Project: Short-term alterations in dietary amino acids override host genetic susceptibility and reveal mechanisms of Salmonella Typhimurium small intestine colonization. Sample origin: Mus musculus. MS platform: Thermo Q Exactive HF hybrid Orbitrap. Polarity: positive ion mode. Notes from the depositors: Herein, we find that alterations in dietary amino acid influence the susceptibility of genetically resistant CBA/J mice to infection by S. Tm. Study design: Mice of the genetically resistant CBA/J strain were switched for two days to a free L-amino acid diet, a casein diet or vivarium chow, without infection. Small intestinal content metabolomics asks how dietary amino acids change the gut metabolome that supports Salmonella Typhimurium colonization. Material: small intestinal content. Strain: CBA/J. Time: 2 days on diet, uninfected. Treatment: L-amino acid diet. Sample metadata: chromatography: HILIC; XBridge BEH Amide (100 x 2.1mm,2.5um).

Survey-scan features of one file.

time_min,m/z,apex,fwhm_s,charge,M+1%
9.41,234.1813,1.2e6,6,-,-
9.41,501.3030,5.4e5,5,-,-
9.42,651.2816,1.3e6,5,-,-
9.42,246.1812,9.4e5,5,-,-
9.42,317.1931,8.1e5,5,1,15
9.42,129.1022,2.5e6,3,1,7
9.43,131.0896,3.5e6,5,1,4
9.43,318.1407,4.5e5,5,1,13
9.43,74.0964,3.7e6,5,-,-
9.43,765.3703,4.5e5,6,2,90
9.45,293.2182,8.0e5,4,1,15
9.45,249.0717,6.7e5,6,-,-
9.46,643.3589,1.3e6,4,2,61
9.46,349.1352,4.4e5,18,1,16
9.47,328.1865,2.2e6,5,1,16
9.47,398.1782,1.2e6,7,-,-
9.48,355.1545,7.4e5,5,-,-
9.49,156.0769,3.5e6,7,-,-
9.49,375.2237,5.0e5,7,-,-
9.49,475.7381,1.1e6,5,2,51
9.50,350.1193,6.9e5,5,1,15
9.51,403.1935,1.0e6,6,1,15
9.51,301.1870,1.8e6,6,1,14
9.52,116.0706,1.7e6,7,1,6
9.52,285.1193,3.5e6,6,1,14
9.52,133.0972,1.8e6,6,-,-
9.52,262.1034,1.8e6,7,1,10
9.53,625.8585,8.2e5,6,2,63
9.53,461.2717,2.9e6,6,1,22
9.53,521.2389,5.9e5,6,-,-
9.53,299.1350,1.6e6,5,-,-
9.53,479.9395,5.4e5,5,3,55
9.53,374.2147,5.2e5,6,-,-
9.55,557.2930,8.9e5,6,-,-
9.56,345.2131,1.1e6,15,1,18
9.56,479.6051,7.4e5,5,-,-
9.56,203.1027,1.5e6,6,1,11
9.56,718.9040,8.1e5,5,2,83
9.56,329.1934,5.6e5,5,1,14
9.56,175.1191,3.1e6,10,-,-
9.56,496.2514,7.6e5,5,1,24
9.56,298.1510,7.5e5,5,1,15
9.56,387.1986,4.5e5,6,1,19
9.57,221.0769,3.3e6,5,1,9
9.57,163.0601,1.6e6,2,-,-
9.57,97.0286,1.2e6,2,-,-
9.58,416.2138,1.3e6,5,1,21
9.58,725.2456,9.5e5,4,1,23
9.58,222.6558,5.2e5,5,2,18
9.59,85.0289,2.1e6,3,-,-
9.59,360.1498,1.6e6,6,1,16
9.59,97.0286,1.6e6,4,1,8
9.59,506.1798,8.5e5,6,-,-
9.59,163.0601,2.3e6,2,1,6
9.59,361.2080,1.5e6,8,1,20
9.59,145.0496,1.2e6,5,1,7
9.59,127.0390,1.1e6,6,-,-
9.59,280.1390,1.0e6,10,1,15
9.59,193.1135,8.4e5,4,1,9
9.59,487.7745,8.2e5,4,2,51
9.59,454.2407,5.3e5,5,1,24
9.59,404.2503,5.0e5,5,1,21
9.60,527.1582,3.8e6,8,1,20
9.60,1026.3714,2.9e6,5,1,43
9.60,356.1563,1.3e6,5,1,15
9.60,487.1657,8.4e5,6,1,21
9.60,359.2035,7.6e5,6,1,18
9.60,130.5486,5.9e5,5,-,-
9.60,549.2139,4.4e5,6,-,-
9.60,385.2192,8.6e5,5,1,18
9.60,275.1236,4.6e5,4,-,-
9.60,638.2136,4.4e5,8,-,-
9.60,340.1615,7.7e5,7,-,-
9.61,85.0288,1.8e6,3,1,5
9.61,275.1429,7.1e5,16,-,-
9.61,247.1401,3.3e6,4,-,-
9.61,147.1128,1.9e6,4,-,-
9.61,163.0601,1.7e6,3,-,-
9.61,282.1183,1.4e6,8,1,13
9.61,248.0877,5.4e5,5,-,-
9.61,838.3904,5.2e5,4,-,-
9.62,278.0870,3.6e6,9,1,11
9.62,328.1389,1.2e6,8,1,16
9.62,312.1110,5.8e5,8,-,-
9.62,294.1546,5.4e5,9,-,-
9.62,260.0529,5.3e5,6,-,-
9.62,800.2662,4.8e5,8,-,-
9.63,146.1288,9.7e5,4,1,8
9.63,367.1723,5.5e5,12,-,-
9.63,837.8888,5.3e5,5,-,-
9.63,476.2714,4.6e5,6,1,30
9.64,278.1234,1.8e6,12,1,13
9.64,444.1710,7.9e5,15,-,-
9.64,341.1566,1.9e6,5,1,16
9.64,458.1991,8.3e5,6,1,22
9.65,376.2321,9.4e5,4,2,38
9.66,365.1818,4.6e5,6,-,-
9.66,289.1869,5.6e5,4,-,-
9.66,714.3545,5.1e5,5,2,63
9.67,303.1774,1.3e6,6,-,-
